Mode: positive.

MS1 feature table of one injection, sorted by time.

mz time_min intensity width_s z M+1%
111.277 15.16 6.3e0 4 - -
552.553 15.17 2.7e1 5 - -
594.602 15.17 2.1e1 6 - -
112.969 15.17 1.9e1 7 - -
540.548 15.17 1.5e1 4 - -
582.612 15.17 1.3e1 5 - -
584.629 15.17 1.0e1 5 - -
178.990 15.18 1.8e1 9 - -
109.519 15.18 1.6e1 8 - -
639.159 15.18 1.3e1 4 - -
149.028 15.18 1.1e1 5 - -
105.959 15.18 9.1e0 5 - -
159.972 15.18 8.5e0 6 - -
114.016 15.19 2.9e1 19 - -
715.197 15.19 1.7e1 6 - -
607.598 15.19 1.6e1 4 - -
549.521 15.19 1.4e1 7 - -
532.487 15.19 1.4e1 9 - -
537.522 15.19 1.2e1 4 - -
630.608 15.19 1.2e1 5 - -
391.315 15.19 9.1e0 7 - -
655.609 15.19 7.1e0 5 - -
453.792 15.20 3.3e1 5 - -
117.959 15.20 2.7e1 11 - -
111.957 15.20 1.0e1 5 - -
285.914 15.20 1.0e1 9 - -
360.817 15.20 7.5e0 5 - -
103.956 15.21 1.6e1 7 - -
156.987 15.22 2.1e1 3 - -
493.438 15.22 8.1e0 5 - -
594.592 15.23 2.4e1 3 - -
224.991 15.23 1.7e1 8 - -
286.903 15.24 2.9e1 7 - -
604.575 15.24 2.4e1 7 - -
525.509 15.24 1.3e1 7 - -
111.924 15.24 1.2e1 4 - -
109.522 15.24 1.2e1 9 - -
453.785 15.25 3.5e1 15 - -
241.889 15.25 3.4e1 4 - -
338.341 15.25 3.4e1 6 - -
167.983 15.25 1.6e1 5 - -
158.961 15.25 2.5e1 7 - -
624.641 15.25 2.0e1 6 - -
101.964 15.25 1.3e1 7 - -
656.606 15.25 8.1e0 5 - -
112.771 15.25 7.1e0 5 - -
241.887 15.26 3.1e1 6 - -
146.982 15.27 3.5e1 14 - -
588.542 15.27 1.9e1 4 - -
492.455 15.27 1.8e1 5 - -
110.521 15.27 1.2e1 4 - -
456.452 15.27 6.1e0 6 - -
620.610 15.28 2.1e1 9 - -
560.524 15.28 1.8e1 9 - -
484.499 15.28 1.4e1 5 - -
274.903 15.28 1.0e1 4 - -
478.447 15.28 8.1e0 5 - -
295.893 15.28 7.1e0 5 - -
512.513 15.29 2.1e1 4 - -
521.485 15.29 9.1e0 8 - -
606.603 15.30 2.8e1 6 - -
616.578 15.30 1.4e1 6 - -
301.150 15.30 7.2e0 6 - -
137.966 15.31 1.8e1 5 - -
674.636 15.31 1.5e1 3 - -
509.491 15.31 1.0e1 6 - -
113.966 15.31 3.4e1 20 - -
593.268 15.31 3.2e1 6 - -
548.514 15.31 2.7e1 5 - -
113.515 15.31 1.9e1 4 - -
583.601 15.32 9.1e0 8 - -
927.265 15.33 1.9e1 4 - -
110.518 15.33 9.1e0 8 - -
146.986 15.34 3.3e1 6 - -
594.588 15.34 2.8e1 4 - -
590.561 15.34 2.4e1 4 - -
636.630 15.34 1.8e1 5 - -
504.439 15.34 1.3e1 4 - -
928.234 15.34 1.3e1 4 - -
286.907 15.35 3.0e1 11 - -
154.977 15.35 1.8e1 4 - -
136.022 15.35 1.2e1 5 - -
663.458 15.35 8.1e0 4 - -
604.586 15.36 2.3e1 6 - -
522.504 15.36 2.2e1 3 - -
103.961 15.36 1.5e1 4 - -
561.508 15.36 1.3e1 9 - -
240.887 15.36 9.4e0 4 - -
578.560 15.36 3.3e1 8 - -
634.630 15.36 2.2e1 8 - -
663.642 15.36 1.3e1 4 - -
549.514 15.36 1.1e1 5 - -
615.572 15.36 1.0e1 4 - -
520.491 15.37 2.4e1 9 - -
468.446 15.37 1.4e1 7 - -
157.086 15.37 9.1e0 3 - -
105.960 15.37 8.1e0 4 - -
562.536 15.38 3.4e1 8 - -
605.577 15.38 1.7e1 4 - -
102.128 15.38 1.7e1 14 - -
642.618 15.38 1.3e1 4 - -
413.264 15.38 1.2e1 5 - -
533.461 15.38 5.1e0 4 - -
510.497 15.39 2.8e1 4 - -
552.553 15.39 2.7e1 5 - -
622.638 15.39 2.4e1 6 - -
676.675 15.39 1.7e1 6 - -
579.558 15.39 1.6e1 4 - -
111.906 15.39 9.7e0 4 - -
564.549 15.40 2.8e1 10 - -
102.508 15.40 1.4e1 14 - -
156.993 15.41 1.5e1 6 - -
563.514 15.41 1.3e1 8 - -
555.579 15.41 1.2e1 9 - -
273.171 15.41 1.0e1 7 - -
496.488 15.42 1.9e1 4 - -
688.671 15.42 1.5e1 6 - -
165.993 15.42 3.3e1 8 - -
241.885 15.42 3.0e1 3 - -
534.493 15.42 2.4e1 10 - -
582.595 15.42 2.3e1 3 - -
574.530 15.42 2.2e1 5 - -
607.603 15.42 1.6e1 4 - -
694.633 15.42 1.4e1 5 - -
480.443 15.42 1.4e1 7 - -
568.577 15.43 3.0e1 7 - -
546.513 15.43 1.8e1 5 - -
598.610 15.43 9.1e0 4 - -
486.513 15.43 7.1e0 5 - -
592.590 15.44 3.3e1 4 - -
158.965 15.44 2.1e1 4 - -
715.196 15.44 1.9e1 10 - -
156.986 15.44 1.6e1 4 - -
563.539 15.44 1.4e1 4 - -
526.532 15.45 2.5e1 4 - -
101.967 15.45 1.3e1 4 - -
580.577 15.46 3.2e1 7 - -
494.819 15.46 2.7e1 5 - -
610.625 15.46 2.4e1 8 - -
631.591 15.46 9.5e0 4 - -
508.483 15.47 2.5e1 6 - -
183.968 15.47 1.6e1 5 - -
149.931 15.47 8.1e0 4 - -
644.606 15.47 2.1e1 4 - -
674.651 15.47 1.5e1 4 - -
606.606 15.48 3.0e1 8 - -
537.526 15.48 1.8e1 4 - -
554.555 15.49 2.8e1 4 - -
574.552 15.49 2.5e1 4 - -
602.572 15.49 2.3e1 7 - -
182.190 15.49 1.5e1 4 - -
492.447 15.49 1.3e1 8 - -
113.514 15.49 1.2e1 6 - -
607.598 15.49 1.1e1 5 - -
240.887 15.49 8.4e0 7 - -
548.516 15.50 3.3e1 9 - -
142.996 15.50 2.5e1 7 - -
522.497 15.51 3.4e1 4 - -
596.610 15.51 2.2e1 4 - -
482.462 15.51 1.8e1 5 - -
575.525 15.51 1.7e1 5 - -
549.505 15.51 1.7e1 5 - -
165.989 15.52 3.2e1 7 - -
618.598 15.52 2.7e1 5 - -
484.489 15.52 1.7e1 6 - -
526.421 15.52 9.1e0 3 - -
560.511 15.53 2.2e1 6 - -
113.964 15.53 3.0e1 15 - -
568.582 15.53 2.5e1 7 - -
100.954 15.53 2.3e1 4 - -
102.131 15.53 2.2e1 5 - -
648.631 15.53 2.2e1 7 - -
660.629 15.53 1.8e1 5 - -
555.569 15.53 1.6e1 4 - -
523.497 15.53 1.4e1 5 - -
682.635 15.53 1.0e1 4 - -
534.491 15.54 2.7e1 6 - -
313.904 15.54 1.9e1 7 - -
715.206 15.54 1.9e1 5 - -
576.556 15.55 3.0e1 5 - -
650.644 15.55 2.6e1 5 - -
551.545 15.55 1.9e1 2 - -
586.527 15.55 1.7e1 7 - -
622.632 15.56 2.9e1 6 - -
470.477 15.57 1.0e1 4 - -
131.530 15.57 7.1e0 5 - -
508.481 15.58 2.4e1 4 - -
643.590 15.58 8.1e0 7 - -
299.901 15.58 7.6e0 6 - -
588.556 15.58 2.4e1 5 - -
563.510 15.58 1.0e1 3 - -
102.092 15.58 8.1e0 3 - -
554.566 15.59 3.6e1 9 - -
146.981 15.59 2.8e1 5 - -
608.593 15.59 2.6e1 5 - -
715.189 15.59 1.7e1 4 - -
101.967 15.59 1.4e1 6 - -
117.960 15.59 1.2e1 6 - -
145.995 15.59 6.1e0 4 - -
494.812 15.60 2.5e1 4 - -
